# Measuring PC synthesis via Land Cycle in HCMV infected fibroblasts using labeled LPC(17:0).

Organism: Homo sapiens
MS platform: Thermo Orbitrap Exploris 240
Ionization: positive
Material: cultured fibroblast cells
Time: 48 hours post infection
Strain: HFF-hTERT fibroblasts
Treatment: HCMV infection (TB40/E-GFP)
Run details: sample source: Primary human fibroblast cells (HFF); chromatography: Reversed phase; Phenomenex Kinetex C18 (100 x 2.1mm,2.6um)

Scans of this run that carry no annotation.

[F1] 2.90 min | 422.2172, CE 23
strong (>30%): 244.7908 324.5127 131.0795 57.6335 57.6891 328.5309 83.8599

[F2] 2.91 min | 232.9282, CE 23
strong (>30%): 214.9170 83.0867 80.9027

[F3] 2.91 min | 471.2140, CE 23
strong (>30%): 471.2152
medium (5-30%): 358.4060 327.8778 87.0121 399.0459 274.7780 208.1015

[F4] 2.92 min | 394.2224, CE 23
strong (>30%): 234.0464 122.1120 241.9820

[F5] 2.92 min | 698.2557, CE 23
strong (>30%): 369.1202 295.1029 80.9479 221.0842 313.1137 239.0957 120.0731 337.7851 202.9832

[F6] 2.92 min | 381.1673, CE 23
strong (>30%): 161.2240 246.5168 67.7305 253.7475 368.6142 203.9461 79.5323 117.0628 191.4696

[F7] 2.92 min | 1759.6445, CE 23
strong (>30%): 202.0888 738.5114 766.0496 1429.5925 522.1885 477.6425 1322.4991 310.1160 466.9277

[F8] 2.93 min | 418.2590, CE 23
strong (>30%): 353.6860 217.9414 409.2188 231.0575 90.0720

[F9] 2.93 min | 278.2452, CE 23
strong (>30%): 268.7605 175.1269 63.9526

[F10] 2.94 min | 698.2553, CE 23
strong (>30%): 620.5521 262.8426 88.9782 607.7164 291.8834 125.9958 187.1940

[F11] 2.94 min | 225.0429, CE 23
strong (>30%): 225.0431 166.0287 60.9685
medium (5-30%): 150.0293 159.0169

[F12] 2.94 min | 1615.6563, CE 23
strong (>30%): 1423.3876 382.2614 904.2165 868.5753 393.1107 785.2010 201.0462 269.0623 775.3606

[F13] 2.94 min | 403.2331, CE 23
strong (>30%): 85.0972 155.1510 353.8468 88.2476 150.2457 104.8320

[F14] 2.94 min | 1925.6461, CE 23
strong (>30%): 355.8413 584.2664 264.3223 223.4011

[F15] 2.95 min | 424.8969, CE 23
strong (>30%): 184.8907 182.8741

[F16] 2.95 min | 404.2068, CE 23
strong (>30%): 220.2769 108.9473 149.1329 147.1153 220.0359 81.8965 70.9660

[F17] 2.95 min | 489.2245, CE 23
strong (>30%): 489.2253
medium (5-30%): 202.0890 351.3843 484.6751

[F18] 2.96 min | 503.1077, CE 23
strong (>30%): 299.0616 415.0368 167.0555
medium (5-30%): 149.0445 496.4820 354.3346 75.1003 289.0162 82.0185

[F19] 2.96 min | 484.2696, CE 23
strong (>30%): 202.0889 484.2747 294.9361 345.9485 96.1151 61.9382 134.8332 109.8622

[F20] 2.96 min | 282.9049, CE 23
strong (>30%): 202.0890 202.0657 248.0347 148.9439 61.0869 100.9597

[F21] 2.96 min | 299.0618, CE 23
strong (>30%): 299.0618 225.1272 100.0267 219.9711 106.9556 68.0388

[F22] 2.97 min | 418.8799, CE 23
strong (>30%): 363.1711 169.1462 143.8394 284.2198 293.8867 182.9466 142.1421 62.0677

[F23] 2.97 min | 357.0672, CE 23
strong (>30%): 357.0667
medium (5-30%): 189.2421 189.1524 270.7529

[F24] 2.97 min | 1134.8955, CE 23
strong (>30%): 1044.5282 945.8789 151.9681 320.2189 355.9021 420.0500

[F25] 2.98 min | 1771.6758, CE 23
strong (>30%): 202.0889 453.9111 152.1491 242.6106 881.6589 246.4386

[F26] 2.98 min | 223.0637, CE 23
strong (>30%): 223.0637
medium (5-30%): 163.1484 86.9385 100.0327 105.8800 148.8124 103.8518

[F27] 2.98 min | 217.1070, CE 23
strong (>30%): 217.1068
medium (5-30%): 155.0705 70.0542 69.8791 184.9946 165.8546 166.0613

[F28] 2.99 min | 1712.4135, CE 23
strong (>30%): 202.0887 625.3016 398.0169 391.4818 160.4672 218.3295 347.5506 314.9260 156.6668

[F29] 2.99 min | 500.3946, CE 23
strong (>30%): 500.3957
medium (5-30%): 409.2450 244.9927 102.0701 80.1018

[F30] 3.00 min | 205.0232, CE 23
strong (>30%): 205.0231
medium (5-30%): 88.9779 112.1476

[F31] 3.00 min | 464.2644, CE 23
strong (>30%): 117.1545 88.9782 77.0967 296.6901 162.9330

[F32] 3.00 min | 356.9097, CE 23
strong (>30%): 71.9545 352.3804 177.0926

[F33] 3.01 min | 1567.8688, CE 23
strong (>30%): 1048.1660 1008.1487 247.5214

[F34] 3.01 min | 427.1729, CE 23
strong (>30%): 427.1732
medium (5-30%): 235.8752 81.9752 140.8879 82.9086 83.0958

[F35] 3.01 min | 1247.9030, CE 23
strong (>30%): 533.3288 350.5164 405.7808 137.7140 190.6367 137.9390

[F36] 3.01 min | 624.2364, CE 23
strong (>30%): 581.5954 503.4821 307.8145 482.4911

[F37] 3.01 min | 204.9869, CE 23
strong (>30%): 204.9869
medium (5-30%): 88.9782 202.0655 196.0437

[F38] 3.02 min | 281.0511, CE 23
strong (>30%): 281.0506 88.0645 103.0227 185.9563 142.9492 127.9559 274.0346

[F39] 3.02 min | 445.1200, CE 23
strong (>30%): 359.0293 187.7532 118.7387 239.0375 88.4004 82.7747 101.2613

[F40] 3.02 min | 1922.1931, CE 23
strong (>30%): 324.9032 1711.3097 977.2129 249.6940 559.5833 308.8873 241.6819 475.7542 158.3522 427.8369

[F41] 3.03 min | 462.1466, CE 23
strong (>30%): 136.8513 62.8976 108.0098 197.7783 209.9451 236.1593 281.0434 189.8151

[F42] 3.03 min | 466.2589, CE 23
strong (>30%): 58.7154 187.0263 70.4589 114.2495 53.9241 274.0839 184.7022 68.1393 127.8060

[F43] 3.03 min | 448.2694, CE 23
strong (>30%): 258.2332 329.1259 54.9367 156.1264 51.9058 183.1789

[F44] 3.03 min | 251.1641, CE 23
strong (>30%): 251.1643 69.9551
medium (5-30%): 129.1367 127.9482 166.8166 70.9201 100.9373

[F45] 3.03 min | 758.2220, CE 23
strong (>30%): 299.0617 429.0886 503.1073 355.0699 415.0358 359.0284 281.0511
medium (5-30%): 239.0944 221.0854 225.0434 167.0557 758.2268 341.0171 149.0446 369.1206 80.9480 433.0468 509.5591
weak (<5%): 331.7745 373.9107

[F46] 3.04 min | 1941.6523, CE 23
strong (>30%): 1536.7146 1899.1753 1724.8098 228.9365 350.4975 355.7208 400.1045

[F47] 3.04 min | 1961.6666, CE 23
strong (>30%): 178.2466 1789.3553 646.8221 423.2676 173.7613 163.3410 721.1640

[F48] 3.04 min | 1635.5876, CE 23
strong (>30%): 202.0888 1272.7935 516.9915 1081.9028 558.5037 1167.9109 1567.4178 822.1192 186.6713 175.6774 159.5611

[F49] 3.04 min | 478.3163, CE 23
strong (>30%): 427.3365 395.3572 470.3652 64.9775 133.0725

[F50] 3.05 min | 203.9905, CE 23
strong (>30%): 203.9905
medium (5-30%): 84.6131 116.3437 104.1321 123.7832 54.4454 154.2189 159.7005

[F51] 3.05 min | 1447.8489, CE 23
strong (>30%): 841.6351 1141.1171 1122.2583 276.1019
